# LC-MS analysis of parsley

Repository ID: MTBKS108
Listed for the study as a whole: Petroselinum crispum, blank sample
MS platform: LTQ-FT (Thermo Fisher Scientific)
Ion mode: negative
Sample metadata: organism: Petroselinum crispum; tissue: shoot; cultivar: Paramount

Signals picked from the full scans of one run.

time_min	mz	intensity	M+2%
102.34	726.4672	2.4e4	-
102.55	847.5013	8.8e4	-
102.55	849.5023	2.2e4	14
102.68	709.4541	2.5e4	11
102.68	609.2297	2.1e4	-
102.73	848.5049	3.8e4	-
102.77	755.4594	3.1e4	13
102.99	954.8621	2.6e4	-
103.12	687.5788	7.1e4	8
103.30	429.2140	1.8e4	-
103.43	430.9741	2.7e4	-
103.78	727.4795	3.2e4	8
103.96	661.4117	4.9e4	8
103.96	707.4174	3.5e4	7
103.96	645.4171	2.7e4	6
103.96	945.6265	2.3e4	-
104.05	953.8592	3.4e4	-
104.23	835.5230	3.1e4	16
104.40	943.5200	5.4e4	21
104.40	907.5444	4.8e4	15
104.40	1037.5099	3.7e4	18
104.40	970.5389	1.8e4	30
104.45	1021.5359	4.2e4	16
104.49	1000.8668	8.7e4	10
104.80	989.8362	2.7e4	-
104.93	677.5506	2.6e4	-
105.13	749.0664	2.2e4	-
105.16	1353.2109	9.0e4	25
105.16	269.0459	8.9e4	-
105.16	659.0709	4.4e4	-
105.16	593.1519	4.1e4	-
105.16	1407.1307	2.7e4	-
105.16	1243.3035	2.5e4	-
105.16	1029.1607	2.2e4	10
105.16	1326.7541	2.0e4	-
105.16	701.0654	1.8e4	-
105.16	545.1308	1.8e4	-
105.16	635.0708	1.7e4	-
105.16	663.0658	1.7e4	-
105.20	816.9645	2.8e4	-
105.20	649.0500	2.3e4	-
105.20	638.0658	1.9e4	-
105.20	605.1320	1.7e4	-
105.20	581.6165	1.7e4	-
105.27	336.8590	4.8e4	-
105.27	581.5976	1.7e4	-
